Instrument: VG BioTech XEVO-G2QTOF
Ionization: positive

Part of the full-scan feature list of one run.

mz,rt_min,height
184.981,6.54,1.8e2
310.203,6.54,1.5e2
141.980,6.54,1.4e2
620.335,6.54,1.4e2
131.531,6.54,1.4e2
135.115,6.54,1.4e2
149.930,6.54,1.8e2
295.223,6.54,1.7e2
199.031,6.54,1.7e2
142.123,6.54,1.4e2
111.522,6.55,2.8e2
130.965,6.55,2.7e2
147.928,6.55,2.1e2
195.993,6.56,1.6e2
171.137,6.56,1.5e2
1082.612,6.56,1.2e2
128.949,6.56,2.6e2
143.040,6.56,1.8e2
151.037,6.56,1.2e2
111.519,6.57,2.6e2
128.950,6.57,2.2e2
102.033,6.57,1.7e2
153.128,6.57,3.6e2
139.112,6.57,1.4e2
449.102,6.57,1.4e2
293.208,6.57,2.0e2
113.015,6.57,1.8e2
186.953,6.57,1.6e2
129.019,6.57,1.4e2
171.142,6.57,1.3e2
169.977,6.58,2.5e2
91.505,6.58,1.4e2
111.522,6.58,1.8e2
183.140,6.58,1.4e2
171.992,6.58,1.4e2
102.015,6.58,1.5e2
112.521,6.59,1.5e2
130.012,6.59,1.5e2
186.960,6.59,1.2e2
1082.753,6.60,1.6e2
110.022,6.61,2.1e2
512.189,6.61,2.0e2
326.087,6.62,2.2e2
556.251,6.62,2.0e2
287.598,6.62,1.7e2
149.134,6.62,1.5e2
304.573,6.62,1.3e2
295.223,6.62,1.2e2
509.184,6.65,4.1e2
325.091,6.65,2.3e2
190.958,6.65,1.6e2
544.211,6.65,1.4e2
544.229,6.65,1.6e2
568.228,6.65,1.4e2
556.262,6.65,1.2e2
467.241,6.66,1.8e2
565.160,6.67,1.9e2
186.956,6.67,1.4e2
171.137,6.67,1.3e2
94.044,6.67,1.2e2
183.134,6.68,1.5e2
139.988,6.68,2.8e2
535.217,6.68,1.2e2
467.254,6.69,2.0e2
167.144,6.69,1.2e2
153.127,6.70,2.5e2
91.502,6.70,1.5e2
185.155,6.70,1.4e2
90.506,6.71,2.1e2
186.955,6.71,2.0e2
111.522,6.71,1.6e2
188.956,6.71,1.5e2
511.190,6.71,1.3e2
182.964,6.71,1.2e2
112.517,6.71,1.2e2
156.992,6.71,1.2e2
169.975,6.71,2.1e2
149.131,6.71,1.7e2
130.967,6.71,1.6e2
224.161,6.72,2.8e2
467.237,6.72,1.4e2
223.983,6.72,1.4e2
223.167,6.72,1.4e2
163.040,6.72,3.3e2
195.991,6.72,1.8e2
199.028,6.73,1.4e2
503.209,6.74,2.9e2
186.950,6.74,1.6e2
128.954,6.74,1.1e2
495.213,6.74,2.1e2
199.169,6.74,1.3e2
102.009,6.74,1.2e2
156.988,6.74,1.5e2
195.994,6.74,1.4e2
184.985,6.75,3.8e2
223.987,6.75,2.1e2
110.018,6.75,2.2e2
102.014,6.75,1.5e2
504.213,6.75,1.3e2
495.198,6.76,2.2e2
586.279,6.76,1.6e2
111.520,6.77,1.5e2
540.235,6.77,1.4e2
541.228,6.77,3.0e2
188.960,6.77,1.7e2
143.037,6.77,1.6e2
558.265,6.77,1.3e2
165.985,6.77,1.2e2
169.977,6.78,2.8e2
527.202,6.78,2.8e2
153.127,6.78,1.5e2
171.138,6.78,1.4e2
528.193,6.78,1.3e2
171.992,6.78,1.2e2
142.121,6.78,1.7e2
223.991,6.78,1.4e2
523.213,6.78,1.3e2
481.233,6.78,1.2e2
128.949,6.81,3.0e2
130.966,6.81,2.4e2
102.011,6.81,1.4e2
558.257,6.81,2.0e2
224.157,6.82,1.6e2
293.210,6.82,2.1e2
607.160,6.83,3.6e2
186.980,6.83,1.4e2
186.956,6.83,1.6e2
520.199,6.83,1.2e2
228.194,6.84,2.6e2
163.040,6.84,2.1e2
155.105,6.84,2.0e2
586.221,6.84,1.8e2
90.509,6.84,1.3e2
295.225,6.84,3.7e2
148.059,6.84,1.7e2
130.048,6.84,1.6e2
587.237,6.84,1.6e2
296.231,6.84,1.4e2
151.033,6.84,1.4e2
527.186,6.84,1.2e2
566.208,6.85,2.6e2
112.519,6.85,1.9e2
421.238,6.85,3.5e2
277.216,6.85,1.6e2
608.159,6.85,1.4e2
147.933,6.85,1.3e2
293.214,6.85,1.3e2
403.222,6.85,1.2e2
295.219,6.85,1.6e2
614.256,6.85,1.6e2
195.993,6.85,1.3e2
510.182,6.86,2.5e2
169.088,6.86,1.8e2
147.929,6.86,2.1e2
94.044,6.86,1.5e2
223.989,6.87,1.9e2
186.951,6.87,1.8e2
153.122,6.87,1.4e2
139.987,6.87,3.0e2
586.232,6.87,2.5e2
195.991,6.87,1.6e2
111.520,6.88,2.1e2
186.982,6.88,1.3e2
163.038,6.88,2.4e2
153.129,6.89,2.7e2
113.017,6.89,1.5e2
102.014,6.89,1.4e2
128.954,6.89,1.4e2
142.117,6.89,1.4e2
671.342,6.90,2.1e2
171.147,6.90,1.6e2
102.010,6.90,1.2e2
141.982,6.90,1.2e2
153.126,6.91,1.8e2
193.155,6.91,1.6e2
186.980,6.91,1.4e2
423.288,6.91,1.2e2
130.047,6.91,1.7e2
223.992,6.91,1.6e2
148.059,6.91,1.4e2
355.099,6.91,1.3e2
130.966,6.92,2.4e2
181.117,6.92,1.7e2
469.256,6.92,1.4e2
181.124,6.92,2.4e2
123.081,6.92,1.3e2
199.985,6.92,1.2e2
253.215,6.92,1.2e2
293.208,6.93,2.1e2
534.224,6.93,1.6e2
199.170,6.93,1.5e2
251.196,6.93,1.4e2
534.236,6.93,1.2e2
532.333,6.94,1.9e2
455.280,6.94,1.6e2
149.927,6.94,1.3e2
113.016,6.94,1.3e2
163.040,6.94,3.0e2
184.985,6.95,3.9e2
111.520,6.95,2.1e2
147.113,6.95,1.2e2
90.506,6.95,2.7e2
182.982,6.95,1.8e2
228.196,6.95,3.1e2
139.991,6.96,2.0e2
182.963,6.96,1.5e2
185.154,6.96,1.4e2
149.130,6.96,1.3e2
158.151,6.96,1.8e2
151.037,6.96,1.3e2
130.008,7.00,4.0e2
182.985,7.00,1.5e2
224.164,7.00,3.1e2
110.018,7.00,2.8e2
111.520,7.01,2.8e2
223.059,7.01,1.9e2
149.931,7.01,2.1e2
139.984,7.01,1.8e2
188.953,7.01,2.3e2
186.952,7.01,1.2e2
224.167,7.02,2.8e2
153.133,7.02,1.2e2
186.985,7.02,2.0e2
183.137,7.03,2.1e2
441.296,7.03,1.9e2
188.956,7.03,1.7e2
153.129,7.03,1.7e2
130.968,7.03,1.2e2
423.290,7.04,1.5e2
142.122,7.04,1.5e2
102.035,7.04,1.2e2
140.994,7.04,1.2e2
94.044,7.04,2.3e2
405.276,7.04,1.8e2
186.981,7.04,1.4e2
112.517,7.04,1.4e2
293.214,7.05,2.0e2
223.063,7.05,1.5e2
325.208,7.05,1.6e2
224.162,7.06,2.7e2
130.965,7.06,1.6e2
149.133,7.06,1.6e2
295.222,7.06,1.5e2
113.015,7.06,1.8e2
128.952,7.06,1.4e2
147.931,7.07,2.0e2
190.958,7.07,1.8e2
156.986,7.07,1.6e2
163.037,7.07,3.2e2
224.158,7.07,3.0e2
148.059,7.07,1.7e2
169.975,7.08,2.2e2
325.219,7.08,2.0e2
182.982,7.08,1.3e2
214.088,7.08,1.3e2
185.147,7.08,1.2e2
141.984,7.08,1.7e2
185.157,7.08,1.3e2
147.114,7.08,1.2e2
139.986,7.08,3.0e2
188.953,7.08,1.7e2
171.149,7.09,2.3e2
293.205,7.09,2.2e2
130.048,7.09,1.8e2
253.217,7.09,1.4e2
251.137,7.10,1.5e2
112.518,7.10,1.5e2
223.986,7.10,1.4e2
154.987,7.10,1.3e2
90.508,7.10,1.7e2
182.987,7.10,1.5e2
184.982,7.11,3.5e2
251.202,7.11,1.2e2
186.978,7.11,2.2e2
149.930,7.11,1.5e2
113.018,7.11,1.4e2
224.163,7.12,3.2e2
156.990,7.12,1.7e2
102.011,7.12,1.8e2
188.957,7.12,1.6e2
163.037,7.13,2.5e2
140.993,7.13,1.4e2
153.125,7.13,1.2e2
91.501,7.13,1.2e2
167.142,7.14,1.5e2
171.140,7.14,1.3e2
355.099,7.14,1.2e2
141.981,7.14,1.7e2
149.933,7.14,1.3e2
199.173,7.14,1.3e2
149.926,7.16,1.4e2
183.139,7.16,1.2e2
110.019,7.17,3.1e2
184.987,7.18,3.8e2
90.504,7.18,1.8e2
223.984,7.18,1.3e2
239.164,7.18,1.2e2
199.169,7.19,1.6e2
182.986,7.19,1.3e2
211.166,7.19,1.2e2
181.157,7.19,1.2e2
143.039,7.20,1.8e2
186.958,7.20,2.0e2
128.950,7.20,1.9e2
190.961,7.20,1.8e2
186.951,7.21,1.5e2
182.962,7.21,1.6e2
130.965,7.21,1.4e2
130.049,7.22,1.7e2
140.995,7.22,1.5e2
91.504,7.22,1.9e2
295.227,7.22,1.7e2
139.988,7.23,2.8e2
142.121,7.23,1.5e2
171.991,7.23,1.3e2
530.310,7.23,1.3e2
147.932,7.23,1.2e2
90.505,7.24,3.0e2
468.242,7.24,1.7e2
525.237,7.24,1.7e2
112.517,7.24,2.5e2
149.931,7.25,1.6e2
139.985,7.25,1.9e2
223.988,7.25,1.5e2
90.507,7.26,2.0e2
169.976,7.27,2.7e2
112.519,7.27,2.0e2
199.986,7.27,1.4e2
141.983,7.27,1.5e2
293.216,7.27,1.2e2
186.958,7.28,2.3e2
149.131,7.28,1.3e2
156.991,7.28,2.2e2
167.144,7.28,2.0e2
184.992,7.29,1.7e2
143.042,7.29,1.6e2
149.927,7.29,1.2e2
199.991,7.30,1.2e2
90.509,7.30,2.6e2
225.166,7.30,1.4e2
295.228,7.30,1.4e2
197.152,7.30,1.2e2
537.190,7.31,1.5e2
228.267,7.31,1.4e2
185.151,7.31,1.6e2
204.139,7.31,1.2e2
110.019,7.34,2.8e2
153.126,7.34,2.0e2
544.304,7.34,1.7e2
130.007,7.34,3.6e2
500.236,7.34,1.9e2
224.158,7.34,1.8e2
102.013,7.34,1.8e2
171.991,7.34,1.5e2
224.162,7.34,3.1e2
499.217,7.34,3.1e2
111.521,7.34,2.9e2
190.957,7.34,2.1e2
91.503,7.34,1.8e2
188.955,7.34,1.8e2
171.141,7.35,1.6e2
128.950,7.35,1.6e2
141.987,7.35,1.4e2
184.986,7.36,3.8e2
537.182,7.36,1.4e2
213.182,7.36,1.4e2
147.931,7.36,2.0e2
90.506,7.36,3.4e2
130.010,7.37,2.4e2
186.983,7.37,2.4e2
163.037,7.37,2.0e2
544.284,7.37,1.6e2
139.986,7.38,4.1e2
131.531,7.38,1.3e2
141.982,7.38,2.0e2
143.040,7.38,1.6e2
223.987,7.39,1.9e2
224.165,7.39,2.9e2
90.503,7.39,2.2e2
156.987,7.39,1.8e2
171.135,7.39,1.2e2
253.220,7.40,2.1e2
195.993,7.40,1.6e2
269.212,7.40,1.3e2
130.966,7.41,1.6e2
182.964,7.42,1.4e2
113.016,7.42,2.0e2
140.992,7.42,1.5e2
184.985,7.42,3.4e2
188.955,7.42,2.6e2
169.974,7.42,2.2e2
113.019,7.42,2.1e2
148.064,7.42,1.7e2
94.045,7.42,1.3e2
91.504,7.43,1.7e2
151.030,7.43,1.2e2
90.503,7.43,2.5e2
149.932,7.43,2.0e2
190.957,7.43,2.0e2
186.951,7.43,1.3e2
